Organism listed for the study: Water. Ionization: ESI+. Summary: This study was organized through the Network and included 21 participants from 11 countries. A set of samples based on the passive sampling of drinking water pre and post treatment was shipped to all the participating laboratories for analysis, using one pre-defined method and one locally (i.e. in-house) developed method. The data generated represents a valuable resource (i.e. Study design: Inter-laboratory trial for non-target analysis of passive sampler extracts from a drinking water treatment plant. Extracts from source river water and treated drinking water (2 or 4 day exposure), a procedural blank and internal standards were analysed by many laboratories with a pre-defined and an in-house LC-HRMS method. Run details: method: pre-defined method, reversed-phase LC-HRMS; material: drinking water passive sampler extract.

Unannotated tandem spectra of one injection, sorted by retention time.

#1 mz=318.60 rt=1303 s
57.067 (4%)
57.069 (5%)
60.079 (8%)
89.058 (20%)
133.083 (8%)
312.361 (100%)
313.365 (17%)

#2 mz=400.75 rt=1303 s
89.057 (100%)
133.082 (55%)
164.917 (60%)
180.891 (25%)
283.260 (63%)
311.291 (90%)
312.299 (26%)
327.075 (31%)
393.296 (89%)
394.301 (31%)

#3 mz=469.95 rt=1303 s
89.058 (79%)
133.083 (100%)
164.917 (24%)
177.114 (25%)
283.173 (90%)
284.178 (26%)
443.202 (31%)
443.335 (65%)
455.312 (39%)
459.184 (37%)

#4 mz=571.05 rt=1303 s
89.058 (41%)
133.083 (100%)
177.110 (32%)
327.202 (70%)
371.223 (29%)
531.389 (91%)
531.402 (45%)
532.392 (32%)
547.360 (48%)
547.370 (40%)

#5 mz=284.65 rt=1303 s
57.068 (9%)
89.058 (100%)
133.083 (38%)
133.087 (28%)
164.919 (10%)
177.110 (9%)
201.042 (10%)
201.046 (10%)
201.052 (8%)
267.003 (10%)

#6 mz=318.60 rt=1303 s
60.079 (7%)
89.058 (16%)
133.085 (10%)
312.362 (100%)
313.365 (23%)

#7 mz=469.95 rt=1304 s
89.060 (36%)
133.085 (70%)
164.917 (38%)
177.114 (31%)
283.176 (66%)
443.335 (100%)
444.332 (28%)
444.350 (21%)
455.309 (32%)
459.178 (31%)

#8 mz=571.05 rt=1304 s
89.058 (64%)
133.085 (100%)
177.112 (38%)
327.202 (86%)
371.228 (28%)
526.430 (32%)
531.386 (84%)
532.393 (26%)
547.357 (49%)
548.363 (13%)

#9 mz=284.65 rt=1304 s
57.068 (8%)
57.071 (7%)
89.060 (100%)
133.083 (24%)
133.087 (17%)
177.110 (6%)
201.046 (8%)
279.087 (7%)
279.092 (7%)
279.097 (7%)

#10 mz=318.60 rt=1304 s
57.068 (4%)
60.079 (8%)
89.060 (18%)
133.083 (12%)
312.349 (14%)
312.362 (100%)
313.360 (15%)
313.365 (20%)

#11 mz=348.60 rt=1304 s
89.056 (47%)
89.058 (58%)
89.061 (40%)
133.087 (44%)
210.106 (100%)
210.113 (68%)
326.968 (31%)
327.072 (66%)
327.078 (48%)
327.083 (37%)

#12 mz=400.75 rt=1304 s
89.057 (54%)
164.915 (53%)
164.919 (61%)
283.258 (63%)
283.265 (67%)
311.286 (67%)
311.291 (76%)
311.298 (74%)
311.303 (58%)
393.299 (100%)
